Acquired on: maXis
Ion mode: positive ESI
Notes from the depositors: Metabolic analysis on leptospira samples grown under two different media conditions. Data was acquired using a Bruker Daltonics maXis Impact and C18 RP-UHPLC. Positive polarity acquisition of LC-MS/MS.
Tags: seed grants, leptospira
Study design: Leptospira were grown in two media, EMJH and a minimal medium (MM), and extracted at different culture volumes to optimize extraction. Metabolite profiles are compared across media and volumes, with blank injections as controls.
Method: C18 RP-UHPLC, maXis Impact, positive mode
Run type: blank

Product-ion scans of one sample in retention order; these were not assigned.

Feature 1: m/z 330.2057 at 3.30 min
10-100%: 165.1135	124.0877	207.1262	148.0883	166.0993	125.0723	107.0608	226.8969	83.0611. 0-10%: 263.9099	231.1265	208.1266	125.0898	208.8820.

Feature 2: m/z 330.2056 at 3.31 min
10-100%: 124.0878	165.1152	207.1257	148.0873	166.0993	83.0600	107.0613. 0-10%: 125.0714	208.1269	226.8964	231.1244	189.1152	190.8728	254.8898.

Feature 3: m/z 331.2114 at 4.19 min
10-100%: 331.2106	329.1956. 0-10%: 226.8938	208.8871.

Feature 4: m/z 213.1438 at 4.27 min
10-100%: 129.0488	145.0436	113.0167	111.0378	213.1440	131.0279	195.1325. 0-10%: 127.0333	95.0066	179.1021	130.0488	131.9321	149.9429	177.0873.

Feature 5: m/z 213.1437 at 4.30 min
10-100%: 129.0489	113.0176	145.0445	111.0382	213.1445	195.1327. 0-10%: 131.0286	130.0502	127.0335	95.0065	179.1018	69.0458	177.0842	149.9429.

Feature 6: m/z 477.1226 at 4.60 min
10-100%: 431.1181	357.0811	432.1221	358.0802	301.0558. 0-10%: 263.0378	429.1188	433.1278	375.0934	281.0503	413.1057	135.0823	355.0738	430.1134.

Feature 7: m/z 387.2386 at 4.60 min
10-100%: 387.2378. 0-10%: 387.1781.

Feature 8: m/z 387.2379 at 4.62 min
10-100%: 387.2381. 0-10%: 97.9693.

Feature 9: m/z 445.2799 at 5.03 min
10-100%: 445.2809.

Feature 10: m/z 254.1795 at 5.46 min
10-100%: 191.1465	219.1399	135.0812	173.1353	236.2405	109.0670	163.0778	133.1024	193.1597. 0-10%: 192.1489	163.1529	95.0845	121.1039	109.1023.

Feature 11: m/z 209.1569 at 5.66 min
10-100%: 209.1570	193.1252	194.1323	179.1090	151.0779. 0-10%: 135.0815	195.1347	151.1151	152.0836	137.0631	105.0730	123.0444	180.1123	165.0925.

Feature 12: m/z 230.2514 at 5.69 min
10-100%: 230.2513	212.2410. 0-10%: 90.9487	136.9536.

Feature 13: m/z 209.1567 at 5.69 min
10-100%: 209.1567	193.1258	179.1096	194.1323	151.0767	151.1144	147.1179. 0-10%: 153.0915	152.0827	138.0648	165.0950	105.0681	135.0828	91.0551.

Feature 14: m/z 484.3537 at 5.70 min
10-100%: 101.0611	102.0646. 0-10%: 117.0926	423.0148.

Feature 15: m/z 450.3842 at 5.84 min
10-100%: 256.2672	450.3844	300.2931	257.2709	432.3755. 0-10%: 388.3509	433.3721	88.0731	308.9117	196.9047.

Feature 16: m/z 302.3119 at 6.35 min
10-100%: 302.3103	284.2999	106.0881. 0-10%: 88.0776	102.0938	258.2868	285.3061	171.0148.

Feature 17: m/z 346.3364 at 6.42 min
10-100%: 284.2995	346.3364	88.0774	285.3013. 0-10%: 102.0925	328.3274	240.2723	132.1045	70.0641	329.3415.

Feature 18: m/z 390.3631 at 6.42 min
10-100%: 284.2988	390.3617	285.3023. 0-10%: 372.3545	88.0767	102.0930	286.3090	328.3253.

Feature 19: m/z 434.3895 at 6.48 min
10-100%: 284.3000	434.3912	285.3004. 0-10%: 416.3769	328.3286	88.0772	431.3036	372.3492	415.2791	417.3793	432.3108	102.0921	329.3349	413.2796.

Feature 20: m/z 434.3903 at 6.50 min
10-100%: 284.2987	434.3903	285.3023	416.3792. 0-10%: 414.2873	88.0766	102.0922	415.2788	413.2738	240.2754	417.3799	432.3098	328.3260	235.1767.

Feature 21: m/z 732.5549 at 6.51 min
10-100%: 117.0928	175.1359	233.1764	732.5566	133.0894	133.9750	118.0968	89.0614	115.0755	716.5372. 0-10%: 73.0313	291.2266.

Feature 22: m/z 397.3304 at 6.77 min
10-100%: 379.3203	380.3225	256.8866. 0-10%: 296.3003	381.3195	238.8778	379.2641	228.8908	115.9621	254.8923	133.9734	274.8974	332.8683.

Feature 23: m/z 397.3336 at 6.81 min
10-100%: 379.3187	296.2996	380.3265	256.8877. 0-10%: 297.3008	381.3244	397.3310	238.8757	228.8944	321.3258	254.8947	274.8971	220.8673.

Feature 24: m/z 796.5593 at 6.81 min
10-100%: 796.5551. 0-10%: 177.1171	133.9715	124.0808.

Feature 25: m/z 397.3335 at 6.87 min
10-100%: 379.3194	380.3242	256.8863	397.3282	238.8800	381.3190. 0-10%: 133.9712	228.8960	220.8639	350.8785	226.8953.

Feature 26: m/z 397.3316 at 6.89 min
10-100%: 379.3199	380.3239	256.8869	381.3238. 0-10%: 397.3324	238.8739	220.8673	321.3347	133.9740	236.8784	350.8777	254.8913	210.8837	255.8901.

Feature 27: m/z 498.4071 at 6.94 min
10-100%: 173.1571	115.1144	117.0928	231.1976	240.2389. 0-10%: 133.9697	174.1571	159.1421.

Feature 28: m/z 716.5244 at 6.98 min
10-100%: 101.0615	713.4501	102.0658	133.0886	159.1036. 0-10%: 714.4717	124.0835	89.0609	275.1967	117.0967	217.1505.

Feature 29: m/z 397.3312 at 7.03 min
10-100%: 379.3207	380.3235	256.8874. 0-10%: 397.3293	381.3267	238.8767	133.9707	220.8697	115.9610	228.8889	336.3330.

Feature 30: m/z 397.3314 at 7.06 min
10-100%: 379.3201	380.3239	256.8918. 0-10%: 397.3328	381.3219	210.8812	220.8688	382.3235	133.9724	338.3469	254.8967	377.3111	350.8759	228.8953.

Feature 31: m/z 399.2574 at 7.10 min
10-100%: 379.3218	380.3228	199.0777	256.8878	98.9865	143.0133	238.8792	133.9732. 0-10%: 381.3167	299.1698	220.8703	397.3358	101.0979	379.2679.

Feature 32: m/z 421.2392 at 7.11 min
10-100%: 421.2390	321.1483	146.9847	221.0574	419.2851	312.3309	418.3908	419.4017. 0-10%: 203.0464	240.9198	322.1579	219.1848	313.3366	321.1054.

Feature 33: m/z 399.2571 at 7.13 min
10-100%: 379.3204	380.3233	256.8893	199.0782	98.9846	143.0144	338.3497. 0-10%: 381.3201	101.0967	115.9610	397.3324	124.9996	228.8915	238.8757.

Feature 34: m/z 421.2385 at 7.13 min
10-100%: 312.3322	418.3959	313.3363	419.4000	421.2375	321.1519	146.9846	419.2816. 0-10%: 221.0600	400.3870	314.3363	88.0767	133.9732	356.3660.

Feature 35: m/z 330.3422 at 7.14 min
10-100%: 330.3424	312.3327	226.8967. 0-10%: 106.0877	190.8766	208.8877	171.0163	88.0780	153.0065	268.3019	313.3339	107.0899	137.0072	155.0226.

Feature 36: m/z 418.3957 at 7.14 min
10-100%: 312.3318	418.3959	313.3346. 0-10%: 400.3868	102.0917	415.3127	88.0775	146.9847	321.1498	314.3375	401.3891	176.1367.

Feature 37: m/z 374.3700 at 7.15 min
10-100%: 374.3690	312.3320	313.3343. 0-10%: 356.3567	102.0925	88.0767	357.3626	314.3376	132.1045	146.1221	268.3030	372.2848	312.2768.

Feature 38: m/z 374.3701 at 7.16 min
10-100%: 374.3705	312.3316	313.3336	356.3592	88.0771. 0-10%: 70.0683	102.0932	150.1163	268.3039	115.9621	131.9309	357.3608	132.1045.

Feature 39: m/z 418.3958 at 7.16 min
10-100%: 312.3322	418.3968	313.3347. 0-10%: 400.3827	356.3564	102.0925	312.2759	88.0784	268.3071	314.3463	416.3799.

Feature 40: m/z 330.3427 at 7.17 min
10-100%: 330.3427	226.8964. 0-10%: 312.3321	208.8874	153.0078	106.0896	171.0179	137.0111	282.8881	254.8899	268.3066	286.3152	264.8800	190.8759.

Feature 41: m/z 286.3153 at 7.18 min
10-100%: 286.3157	268.3052	171.0176. 0-10%: 153.0069	208.8875	226.8934	155.0226	137.0107	84.9596	119.0872.

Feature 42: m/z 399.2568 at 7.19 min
10-100%: 379.3210	380.3229	256.8878	381.3235. 0-10%: 133.9726	238.8772	338.3508	115.9592.

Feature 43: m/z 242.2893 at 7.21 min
10-100%: 242.2899	85.1015	71.0867. 0-10%: 113.9663	171.0179	131.9742	166.9514	57.0721	137.0114	238.9726	153.0095	130.9692.

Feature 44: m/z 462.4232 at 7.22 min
10-100%: 462.4227	312.3316	459.3360	313.3342	444.4101. 0-10%: 88.0782	460.3415	356.3571	445.4133	447.2430	230.8931	400.3893	324.8716.

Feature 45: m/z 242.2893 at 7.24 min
10-100%: 242.2898	85.1031	71.0872. 0-10%: 131.9767	202.9718	166.9465	113.9691	137.0097	132.9995	86.1072.

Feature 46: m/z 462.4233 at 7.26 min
10-100%: 459.3362	312.3316	460.3402	462.4222. 0-10%: 313.3351	447.2427	444.4112	185.1193	248.9004	356.3582	324.8824.

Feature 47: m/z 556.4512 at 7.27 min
10-100%: 173.1568	115.1135	117.0939	231.1957. 0-10%: 174.1605	242.2891	116.1170	175.1396	233.1770	556.4492	101.0979	539.4276.

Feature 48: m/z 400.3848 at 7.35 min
10-100%: 400.3861	338.3488	339.3531	380.3231	283.2685. 0-10%: 381.3261	340.3565	115.9623	379.3203	102.0957	382.3717	383.3804	133.9682.

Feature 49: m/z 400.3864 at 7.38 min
10-100%: 400.3864	338.3478	339.3513	88.0780	283.2690	380.3278. 0-10%: 340.3633	379.3238	382.3814	115.9605	102.0944	381.3134	384.3380	338.2906.

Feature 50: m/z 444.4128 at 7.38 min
10-100%: 444.4121	338.3483	339.3501	382.3757. 0-10%: 426.4052	88.0775	340.3637	329.0565	313.0695	427.4105	244.9683	293.0354.

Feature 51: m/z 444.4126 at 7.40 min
10-100%: 444.4125	338.3492	339.3530	382.3749. 0-10%: 244.9708	329.0557	426.4050	226.9590	383.3821	340.3536	88.0770	102.0925	311.0414	323.0391.

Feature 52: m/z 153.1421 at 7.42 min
10-100%: 153.1423	90.9485. 0-10%: 72.9405	96.0837	131.9772.

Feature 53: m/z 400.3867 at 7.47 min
10-100%: 283.2686	400.3863	338.3476	284.2747	294.3202. 0-10%: 339.3499	88.0779	380.3244	295.3250	296.3384.

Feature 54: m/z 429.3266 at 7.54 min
10-100%: 429.3264	413.2821. 0-10%: 414.2809	324.3354	415.2820	261.1374.

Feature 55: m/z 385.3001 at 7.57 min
10-100%: 385.3005. 0-10%: 141.9618	159.9722	383.2883	228.8595	226.8627	282.3165	246.8640.

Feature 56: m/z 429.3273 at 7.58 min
10-100%: 429.3265	413.2823. 0-10%: 414.2848	415.2782	381.1797	324.3291.

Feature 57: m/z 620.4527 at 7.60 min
10-100%: 620.4521	540.0129. 0-10%: 558.0293	477.9964	476.0009	393.9752	455.9911	415.9808	413.9830	541.0125	331.9600	351.9602.

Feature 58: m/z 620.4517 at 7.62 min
10-100%: 620.4535	540.0140	477.9991	558.0284. 0-10%: 393.9789	455.9966	476.0016	415.9774	413.9846	541.0182	457.9957	351.9684	331.9627	333.9626.

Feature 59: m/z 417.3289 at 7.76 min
10-100%: 259.1963	141.1305	260.1989	399.3179. 0-10%: 185.0870	129.0223	261.1995	400.3265	211.1762	157.0191.

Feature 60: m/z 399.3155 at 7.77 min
10-100%: 399.3169	129.0211	256.8895	133.9738. 0-10%: 157.0179	384.3416	185.0857	228.8949	283.2661.

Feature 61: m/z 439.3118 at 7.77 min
10-100%: 439.3108. 0-10%: 259.1956	251.1218	244.9609	133.9719.

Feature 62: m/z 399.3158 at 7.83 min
10-100%: 399.3159	256.8867. 0-10%: 133.9738	384.3329	115.9629	226.9549	350.8765	379.3148	274.9006	238.8787.

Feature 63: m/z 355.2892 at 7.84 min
10-100%: 355.2889	354.4180. 0-10%: 355.4216.

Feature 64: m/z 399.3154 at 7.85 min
10-100%: 399.3152	256.8933. 0-10%: 379.3219	133.9727	309.2860	340.3664	238.8772	339.3486	350.8788.

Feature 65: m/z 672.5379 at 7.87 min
10-100%: 173.1581	115.1140	117.0941	231.2014	672.5328	174.1619	175.1387. 0-10%: 289.2470	87.0463	115.0768	670.5466	656.5123.

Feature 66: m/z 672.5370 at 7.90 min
10-100%: 173.1578	115.1148	117.0939	672.5361	231.2004	174.1602. 0-10%: 175.1383	233.1819	232.2040	655.5081	59.0514	157.1246	87.0453.

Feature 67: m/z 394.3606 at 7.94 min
10-100%: 195.1273	89.0616	133.0887	151.1009	256.8923	177.1167. 0-10%: 85.1025	107.0756	196.1304	379.3210	220.8682	226.9017	228.8927.

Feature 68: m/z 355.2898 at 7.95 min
10-100%: 355.2896. 0-10%: 67.0538	99.0646	135.1180.

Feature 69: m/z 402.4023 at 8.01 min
10-100%: 402.4033	340.3655	341.3665	400.3218	399.3186. 0-10%: 384.3400	88.0793	311.3015	296.3388	342.3714	319.1695	283.2724.

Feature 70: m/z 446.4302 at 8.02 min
10-100%: 446.4279	340.3649	443.3436	444.3448	341.3668	384.3872. 0-10%: 444.4170	88.0752.

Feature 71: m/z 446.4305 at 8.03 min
10-100%: 446.4305	340.3657	443.3447	444.3484	341.3700	384.3960. 0-10%: 338.3517	176.9487	444.2855	184.9623.

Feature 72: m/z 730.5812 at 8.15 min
10-100%: 173.1582	115.1148	117.0945	231.2024. 0-10%: 174.1620	233.1838	133.0909	175.1360	713.5524	289.2427	116.1172.

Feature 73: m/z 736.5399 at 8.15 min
10-100%: 736.5411. 0-10%: 158.9706.

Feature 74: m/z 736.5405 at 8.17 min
10-100%: 735.5354	736.5397. 0-10%: 735.3627	736.3788.

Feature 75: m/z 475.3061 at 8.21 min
10-100%: 307.1157	363.1803	251.0519	364.1845	308.1186	252.0528	419.2426. 0-10%: 473.3518	171.0172	175.0232	153.0070	194.9502	253.0546	472.3486.

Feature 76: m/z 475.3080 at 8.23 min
10-100%: 363.1801	307.1163	251.0533	364.1825	308.1200	252.0580. 0-10%: 175.0216	171.0182	419.2446	325.1250.

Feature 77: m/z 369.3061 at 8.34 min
10-100%: 369.3055	324.3335. 0-10%: 86.0633.

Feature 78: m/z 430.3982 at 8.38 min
10-100%: 311.3019	312.3048	430.3984. 0-10%: 313.3093	428.3199	427.3074.

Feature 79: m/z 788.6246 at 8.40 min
10-100%: 173.1587	115.1147	788.6209	117.0935	231.2012	174.1599. 0-10%: 233.1836	289.2423	118.0968	116.1186.

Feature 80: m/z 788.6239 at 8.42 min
10-100%: 173.1576	115.1143	788.6233	231.2019	117.0934	174.1628. 0-10%: 233.1781	175.1363	289.2410	99.0825	159.1420	116.1181	101.1003	115.0805.

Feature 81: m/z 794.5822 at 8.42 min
10-100%: 793.5806	794.5836. 0-10%: 793.3790.

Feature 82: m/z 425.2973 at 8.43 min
10-100%: 425.2992. 0-10%: 73.0289.

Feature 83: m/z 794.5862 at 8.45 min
10-100%: 793.5806	794.5851. 0-10%: 793.4404	794.4712	794.3989.

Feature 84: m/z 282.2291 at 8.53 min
10-100%: 282.2292	134.1001. 0-10%: 226.1648	170.1006	211.1400	210.1321	148.1169	266.1934	135.1039	149.1289	267.2042.

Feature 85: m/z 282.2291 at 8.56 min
10-100%: 282.2295	134.1003	211.1401. 0-10%: 135.1034	210.1316	212.1428	170.1019	226.1648.

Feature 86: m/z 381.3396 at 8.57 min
10-100%: 381.3388	129.0509	363.3290	145.0474	209.0527. 0-10%: 364.3314	365.3076	322.3160	111.0420	92.0565	146.0470.

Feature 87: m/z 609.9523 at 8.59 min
10-100%: 283.2696	117.0942	175.1383	158.9672	255.2379	284.2702.

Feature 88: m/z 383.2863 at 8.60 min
10-100%: 381.3384	383.2883	129.0500	322.3209	363.3291	145.0473. 0-10%: 347.2932	130.0508.

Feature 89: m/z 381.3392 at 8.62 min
10-100%: 381.3363	129.0520	363.3290	145.0459. 0-10%: 209.0547	131.0311	111.0401	365.3022.

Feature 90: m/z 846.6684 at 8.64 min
10-100%: 173.1589	115.1142	846.6657	117.0937	231.2032	174.1624	175.1373. 0-10%: 101.0977	87.0461	289.2463	232.2053	808.0215	59.0519	233.1768.

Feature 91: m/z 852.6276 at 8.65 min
10-100%: 852.6275. 0-10%: 808.0187	809.0164	173.1533.
